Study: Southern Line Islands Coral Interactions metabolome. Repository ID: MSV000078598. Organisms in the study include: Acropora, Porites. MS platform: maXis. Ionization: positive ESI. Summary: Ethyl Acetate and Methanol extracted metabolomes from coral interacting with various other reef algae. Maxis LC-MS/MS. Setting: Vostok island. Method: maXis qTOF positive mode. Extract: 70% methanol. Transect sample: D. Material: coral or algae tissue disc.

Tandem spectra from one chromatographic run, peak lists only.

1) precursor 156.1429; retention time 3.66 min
strong (>30%): 97.9576 110.0808 115.0580 121.9893 126.9095 133.9765 134.9436 138.9316 142.0666 143.0670
medium (5-30%): 117.0543
weak (<5%): 72.9544

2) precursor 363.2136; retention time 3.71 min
strong (>30%): 95.8621 111.0477 123.0822 134.8720 179.1024 182.0741 184.1318 222.8890 233.0309 255.8730 256.8929 269.0542 270.2570 277.0992 278.1240 282.8810 282.9111 297.0371 302.9009 310.9068 320.8933 323.8810 324.8704 341.2371
medium (5-30%): 251.8707 359.9140

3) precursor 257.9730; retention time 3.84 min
strong (>30%): 117.0655 136.9202 147.0300 153.0222 177.0922 182.9567 182.9890 183.0805 184.1108 190.9108 196.9365 198.1298 199.1353 200.9172 204.9320 211.9985 212.1485 216.9275 216.9480 218.9462 224.9329 234.9415 236.9555 240.1372 241.0603 242.0998
medium (5-30%): 127.9660 154.9438

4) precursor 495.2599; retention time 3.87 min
strong (>30%): 120.0648 162.0370 237.0439 246.0736 275.1021 291.8462 331.2230 338.9215 344.1595 351.9799 355.8179 362.0626 364.9429 370.1555 372.3492 374.4299 384.1400 389.8371 399.7836 402.9497 437.2377 445.2800 446.8690 451.8562 458.7919 464.9087 465.2221 493.2983

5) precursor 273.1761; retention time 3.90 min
strong (>30%): 110.0059 116.9340 122.1017 145.0142 149.0155 160.1348 165.0815 165.9495 176.1424 189.0396 189.9135 198.9272 216.9427 219.0814 230.9274 234.9494
medium (5-30%): 177.9990 185.1383 210.9302 225.9831 242.9923 248.9326

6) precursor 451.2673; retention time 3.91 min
strong (>30%): 136.0351 155.0799 183.0695 197.2073 224.9445 258.0911 264.1312 274.0401 295.1334 318.8399 323.2278 325.8368 331.2050 338.8446 341.3149 346.8604 352.9179 356.9754 359.9223 379.3645 385.8977 389.0477 394.2552 408.1004 412.8584 415.8734 449.2032 449.2454

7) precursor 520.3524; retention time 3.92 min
strong (>30%): 133.0834 134.0919 240.1274 288.0771 319.2307 331.1829 339.1888 351.0207 354.8384 365.8064 372.9675 373.1867 374.8458 381.3128 387.9136 388.8393 392.8136 393.1292 394.3338 410.3629 423.1991 428.9098 432.0276 453.1049 457.3474 482.9507 494.7933 494.8243

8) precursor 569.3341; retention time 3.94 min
strong (>30%): 237.0559 269.0804 274.1649 286.1376 290.1617 299.1368 334.8367 341.2408 355.1644 376.8250 383.3714 390.1864 391.2802 404.8533 416.7986 418.3686 438.3761 447.4871 448.8271 454.8137 471.3208 471.7742 472.9422 493.8990 503.5311 532.9398 553.2324 566.2812

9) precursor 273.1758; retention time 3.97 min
strong (>30%): 185.1174 198.1277 198.9291 234.9487 256.1680
medium (5-30%): 48.9605 120.8839 124.0026 128.9493 136.9185 150.9630 154.9260 168.0689 184.1159 199.1263 200.0965 200.9336 208.9228 210.9271 223.1329 226.1250 232.9399 235.9479 236.9487 240.8744 252.9587 265.0017 266.8778

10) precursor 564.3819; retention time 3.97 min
strong (>30%): 107.9673 115.0688 133.0849 177.1103 224.2164 254.1504 284.0306 301.8731 307.8367 344.2035 388.7646 394.7923 404.0248 407.3242 408.6751 483.7689 491.8974 521.2372
medium (5-30%): 120.0778 134.0896 214.0897 257.0781 328.9192 348.2961 465.0843 477.6810 513.0807

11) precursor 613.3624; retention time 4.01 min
strong (>30%): 130.0478 185.1109 199.1061 241.0628 322.1176 326.0843 326.2497 331.1176 344.1703 347.1158 429.1281 430.3205 438.8640 439.7735 472.8298 472.8687 487.0051 489.9745 497.8483 498.2570 508.9951 539.5911 579.7076 597.2781 606.5366 607.1103 609.4962 611.3558

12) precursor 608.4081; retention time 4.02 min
strong (>30%): 107.9652 133.0846 136.0698 177.1116 222.1795 233.8826 245.8798 281.1530 288.9256 370.8945 372.8175 375.1115 397.8593 428.8065 429.2765 441.2022 458.7487 474.8445 494.9746 496.2641 501.9515 515.7803 539.3184 547.7966 552.2405 554.3333
medium (5-30%): 327.1923 392.1234

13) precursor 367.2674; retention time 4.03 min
strong (>30%): 185.1127 186.1162
medium (5-30%): 139.0438 156.1346 185.0189 186.2093 200.0852 205.1310 206.1328 210.8866 220.0957 223.1477 233.8947 243.8708 255.1064 268.8781 281.1998 281.9212 309.6833 321.2038 323.2153 336.9307 342.2417 350.8825
weak (<5%): 314.1124 315.1751

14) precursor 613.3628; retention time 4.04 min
strong (>30%): 102.0589 107.9673 115.0837 214.1043 215.8232 240.0934 278.9048 305.1083 333.8687 374.3679 399.8747 401.7795 408.0114 410.8791 446.8602 452.8045 452.9396 455.8247 457.1302 458.2757 463.0004 478.2772 497.3999 546.1813 569.2124 577.7923 611.2419 611.3945

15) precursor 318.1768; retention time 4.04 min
strong (>30%): 178.1164 205.1301 316.1854
medium (5-30%): 91.0539 95.0861 96.0903 105.0729 170.0616 179.1211 185.1082 196.8578 202.8681 203.9184 206.1386 215.1774 219.1400 226.8888 229.0737 235.0102 236.9058 239.1044 250.9209 252.8954 257.1866 269.9170 277.1094 284.9538 293.8999

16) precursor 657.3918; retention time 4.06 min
strong (>30%): 136.0700 144.1838 165.1020 179.1135 198.1168 322.1647 350.2162 355.1315 417.2670 428.7867 464.7718 476.9166 484.9657 494.3603 505.3741 513.8710 517.4009 518.1663 520.7339 535.0614 540.6376 550.7224 567.2966 593.2922 594.1167 617.8895 645.1737 652.1034

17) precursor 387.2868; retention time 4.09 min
strong (>30%): 205.1304
medium (5-30%): 178.1197 206.1319
weak (<5%): 81.9637 148.0985 179.1215 189.1791 196.1261 349.9254

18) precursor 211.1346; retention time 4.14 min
strong (>30%): 133.9744 139.0435 142.0263 150.9655 152.1437 154.9607 159.0182 168.1102 168.9758 170.1496 189.0790 193.1196 193.9729 194.0839 199.0927 207.9831
medium (5-30%): 96.9762

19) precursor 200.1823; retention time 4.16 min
strong (>30%): 91.0522 116.9273 121.8753 122.9492 138.9641 139.9467 139.9656 140.9540 141.9646 156.9395 156.9631 157.9635 158.0836 158.9702 162.9377 166.9588 168.9243 169.0123 174.9784 175.9730 176.1239 176.9703 194.9136
medium (5-30%): 119.0941 120.9540 157.0442 157.0816 159.9233

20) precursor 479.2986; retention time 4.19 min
strong (>30%): 131.0486 147.1166 180.9829 185.0759 189.1270 216.0953 224.8757 244.0637 261.0990 270.1035 290.1145 295.1127 307.1214 336.8761 356.8285 368.8774 392.9123 393.2201 405.7713 408.3937 436.2206 464.8657 477.2491 477.2986
medium (5-30%): 164.9152 284.1012 335.8175 428.3124

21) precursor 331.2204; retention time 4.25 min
strong (>30%): 110.0978 132.9421 141.1431 155.9462 158.9707 161.0656 170.0671 176.8908 185.1356 189.0396 194.8747 196.1299 196.8916 223.8890 230.8851 255.1545 259.1442 259.9266 268.9470 274.1028 276.0406 290.8950 295.0856 306.8879 322.8580 322.8938 329.2302
medium (5-30%): 176.0460

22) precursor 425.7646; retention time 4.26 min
strong (>30%): 113.0580 133.0844 135.0896 166.0881 216.9188 235.1235 265.1058 265.8939 267.1124 267.1547 281.0834 292.8810 294.8190 313.2034 324.2221 328.8583 332.9896 345.1685 352.0212 353.3295 369.1645 369.8800 371.8502 385.4013 385.8391 387.3693 388.3728 403.2097

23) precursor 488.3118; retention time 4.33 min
strong (>30%): 124.0735 134.1057 136.9395 144.0784 171.1171 177.1130 248.0444 255.0747 292.9726 293.0441 297.1917 300.8781 307.1456 314.8608 327.8912 338.3754 360.8741 384.2490 387.1730 388.9060 392.8530 412.7007 413.2498 428.8396 432.2841 450.0637 470.2841 472.2934

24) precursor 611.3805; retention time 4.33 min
strong (>30%): 321.1275 322.1213 378.9804 382.8418 413.0526
medium (5-30%): 243.9730 254.1187 277.1326 292.8568 301.2199 338.1414 372.9790 377.2117 393.2081 402.7976 426.8922 429.8542 435.8214 460.3276 481.1371 486.7681 489.9174 518.0748 555.1445 577.0558 591.0964 592.2106 609.3417

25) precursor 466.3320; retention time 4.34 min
strong (>30%): 112.0716 120.0909 158.0809 189.1296 199.1503 201.0211 203.1744 211.1439 213.1615 225.1712 227.1798 228.1756 244.8824 250.1617 251.1701 263.0612 295.2288 300.8331 301.1508 311.0509 319.2415 337.2489 342.4038 348.1736 358.2359 370.9789 406.2283 412.2903

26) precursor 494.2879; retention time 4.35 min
strong (>30%): 47.0192 123.1154 133.0807 164.9151 188.1113 267.1771 278.2105 280.9595 317.6678 320.8936 335.1210 343.8860 347.0269 358.8917 376.9913 377.8652 380.8620 384.8657 407.2881 427.4105 429.9738 435.3353 439.4063 444.3770 460.8316 475.9295 491.2664 492.2242

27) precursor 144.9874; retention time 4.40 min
strong (>30%): 104.0077 106.0650 109.0540 115.9632 121.9677 126.9660 128.9609 133.9562 135.9772
medium (5-30%): 87.0498

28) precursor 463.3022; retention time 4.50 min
strong (>30%): 157.0954 158.0786 159.1129 167.0101 171.1120 187.1368 203.1348 213.1649 225.1672 229.1612 263.1841 295.2461 316.1833 316.8065 317.2318 319.2334 319.2622 327.3762 327.9455 337.2522 350.0891 350.8828 412.2882
medium (5-30%): 185.0972 197.1304 199.0085 265.0635 279.2242

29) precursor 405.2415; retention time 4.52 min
strong (>30%): 101.0540 150.0864 187.0524 202.8654 207.1344 209.1272 214.9207 224.1599 238.1514 250.1775 279.1077 281.0564 289.0678 304.1253 305.1432 306.3509 319.9281 321.1754 323.2405 339.1632 345.8563 357.9196 365.0644 369.3707 382.3435 382.8185 385.8387 403.2282

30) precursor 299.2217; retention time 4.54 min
strong (>30%): 55.0039 95.9460 119.0875 133.0889 149.0956 158.9254 180.9373 183.1029 184.1121 185.1197 196.1103 198.9664 210.1157 212.1448 212.1740 212.8975 213.1509 215.1191 218.1160 226.1325 226.1555 238.0562 239.1747 240.1738 242.1830 254.1872 258.1836 259.1600

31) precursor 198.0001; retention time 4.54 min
strong (>30%): 92.9306 105.0709 116.9329 119.9579 120.9568 122.9520 138.9554 156.9640 174.9732 176.9744 185.9135 194.9162
medium (5-30%): 118.9094 118.9246 121.0088 136.9745 140.9548 156.9235 158.9691 163.0062 164.9791 176.0868

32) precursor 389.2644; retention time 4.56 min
strong (>30%): 107.0880 149.0242 151.0143 177.0840 195.0585 205.1337 206.1327 214.1187 215.0372 225.1621 234.8819 240.2413 255.1635 266.9785 269.0738 271.8693 274.9597 277.1721 299.0473 305.2576 318.8962 322.6678 323.1149 352.0914 363.2143 387.2549
medium (5-30%): 218.9190 302.9217

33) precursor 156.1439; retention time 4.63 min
strong (>30%): 107.9631 109.0745 110.0098 115.9709 120.9692 124.9752 134.9447 142.9861
medium (5-30%): 88.9785 97.9566 152.9552

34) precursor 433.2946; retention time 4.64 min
strong (>30%): 107.9631 129.0668 142.0807 196.0904 203.1374 216.9502 236.1618 237.1416 263.1191 283.0417 286.0365 286.9529 311.1208 319.1486 320.8917 322.3890 322.8645 325.2759 336.3534 345.0088 346.8746 350.9979 351.1732 366.6554 366.8460 369.2593 376.3575 410.8384

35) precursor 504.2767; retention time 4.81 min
strong (>30%): 133.0845 160.0895 237.0043 250.0802 250.1715 262.9066 269.2180 281.0834 285.1122 305.1227 332.9424 342.0288 352.7797 352.8358 356.4417 363.2113 364.8519 389.9907 391.2810 405.8920 407.0517 413.2635 442.2487 447.2312 447.2649 454.8231 456.8544 464.0639

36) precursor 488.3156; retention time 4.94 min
strong (>30%): 199.1461 211.1614 223.1449 227.1379 227.1679 235.1294 239.9579 243.1814 250.1713 255.1765 327.3978 359.4313 371.2207 383.6836 410.8430 413.2710 414.1781 414.2689 417.5146 434.2689 448.8613 452.2581 470.2791 470.8327 471.3003 485.3904 486.2921 486.3600

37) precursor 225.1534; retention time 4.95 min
strong (>30%): 97.9627 114.9579 116.9296 116.9727 119.0875 121.0986 124.9887 127.9726 131.0736 133.0177 138.9195 138.9638 140.9586 149.0276 154.0009 156.9803 159.0459 166.9638 170.1266 174.9834 185.0055 205.0029 208.1669
medium (5-30%): 128.0762 140.9846 147.1142 175.9812 195.9680

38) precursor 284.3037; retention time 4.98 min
strong (>30%): 98.9562 98.9720 105.0689 106.0731 108.0812 110.0727 133.0661 133.8248 151.0146 152.0632 172.1134 176.8881 182.1819 184.1116 196.1326 205.1370 216.9390 223.0529 228.0539 233.1104 244.1261 254.9129 254.9637 258.1774 262.1229 268.2032 270.8501 281.2269

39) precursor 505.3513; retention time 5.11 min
strong (>30%): 168.0432 179.0654 181.0686 208.0636 215.0871 215.1309 249.1084 250.1776 263.1260 263.1550 266.1794 280.8930 311.1354 337.8889 356.6669 391.8400 392.8374 413.8097 456.1566 459.0945 462.4742 476.4342 489.4904 490.9139 491.9949 502.2953 503.2772 503.3174

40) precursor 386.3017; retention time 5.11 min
strong (>30%): 119.0419 127.0757 138.0623 165.0891 182.1039 189.1626 207.1688 208.1900 227.1229 244.0731 259.0960 264.0631 268.2031 268.9795 271.7745 274.8248 277.1460 286.9297 290.8202 311.0968 313.9011 317.8915 324.3652 332.0167 345.8268 346.9085 354.2090 370.2741

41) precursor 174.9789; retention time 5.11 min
strong (>30%): 138.9504
medium (5-30%): 110.0079 110.9766 116.9325 116.9705 120.9409 124.9709 134.9392 140.9563 148.9426 156.9669 157.1439 158.9656

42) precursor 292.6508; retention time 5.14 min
strong (>30%): 80.9236 109.0996 131.9914 135.0526 161.1325 178.0043 222.1382 235.1276 244.1340 244.2754 245.1447 252.9812 253.1332 254.9351 260.9319 262.1473 278.9151 290.2130
medium (5-30%): 146.9695 181.0794 206.0931 249.1713 275.1352

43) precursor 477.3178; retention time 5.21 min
strong (>30%): 156.9095 159.1162 169.1131 193.1142 207.1001 250.1790 293.1840 293.8968 337.2549 386.0187 399.4294 402.0552 403.3533 409.9762 412.2795 413.2804 413.9474 424.2562 424.7571 425.2614 427.0817 431.3002 433.7672 475.2823 475.4350
medium (5-30%): 372.2454 419.2449 454.2541

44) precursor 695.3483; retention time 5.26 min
strong (>30%): 115.0366 142.9980 187.1419 245.0750 282.1816 288.9388 305.1566 310.1841 365.1894 392.8170 418.2137 418.2574 437.1931 451.0179 463.2313 556.0868 589.2153 596.0717 597.5645 599.8389 610.7099 611.9156 653.3830 662.7370 667.9276 670.3629 693.3137
medium (5-30%): 419.2238

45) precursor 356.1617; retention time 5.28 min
strong (>30%): 109.1011 119.0809 130.9984 137.0933 145.0476 148.9740 153.0907 166.0801 191.1414 195.9066 222.8119 234.2297 257.1068 258.9228 267.1608 272.8943 275.1216 276.1956 293.0524 299.9017 307.1072 311.1141 312.0029 313.1537 317.1394 319.9885 332.1652 338.8808

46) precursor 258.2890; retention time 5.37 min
strong (>30%): 101.0061 115.0519 117.9543 119.9340 128.0628 129.0128 133.0064 134.9398 139.1098 140.9186 157.0443 171.1044 181.0741 183.2231 198.1420 198.9133 200.9283 201.0835 211.1240 216.9297 218.9348 219.0865 234.9404 240.1494 254.1096
medium (5-30%): 129.0512 183.1612 227.0392

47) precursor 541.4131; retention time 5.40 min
strong (>30%): 111.1151 115.0711 210.1475 251.1736 262.2599 287.1068 321.8645 341.2414 389.1263 390.8361 395.9802 420.4931 421.3711 508.0038
medium (5-30%): 85.0814 175.1347 280.2630 309.8694 332.7753 332.8697 347.0607 357.1484 360.8480 368.8738 368.9541 401.8558 425.2287 449.9882

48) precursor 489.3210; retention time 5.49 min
strong (>30%): 162.0981 223.1302 250.1907 255.0435 268.1645 271.0470 288.0981 296.1160 323.8678 330.8324 335.8474 336.8695 336.9133 350.8732 359.8926 370.8649 374.2457 374.8659 376.9073 410.8358 411.1949 413.2074 428.2391 428.8491 429.8594 448.6556 486.3654 487.3140

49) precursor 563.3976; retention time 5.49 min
strong (>30%): 561.3563
medium (5-30%): 115.0947 117.0913 200.1280 209.1593 233.0560 274.1460 281.1071 289.1734 325.1514 342.0218 347.1724 357.1526 383.3414 394.1806 401.8484 403.3141 420.0367 432.4714 461.2046 467.9142 472.8571 485.5405 488.0041 525.0172 529.0154 549.3411 556.7368

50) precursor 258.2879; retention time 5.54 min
strong (>30%): 95.0822 110.0391 145.1218 147.0995 154.9482 177.0308 179.0785 183.0692 184.1156 186.0894 195.9121 198.9268 200.9268 204.1600 216.9298 228.8959 234.9523 254.9569
medium (5-30%): 153.0894 159.0608 249.9318

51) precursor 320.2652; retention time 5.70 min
strong (>30%): 106.0670 127.0692 209.1492
medium (5-30%): 102.0450 111.0438 131.9503 133.0133 134.0668 150.0915 171.0497 180.9721 183.9622 194.9443 208.9404 210.1691 211.0576 213.9795 221.9249 222.9668 233.0710 234.1845 234.9008 248.0354 262.1650 276.1796 278.9485 317.1967 318.2575
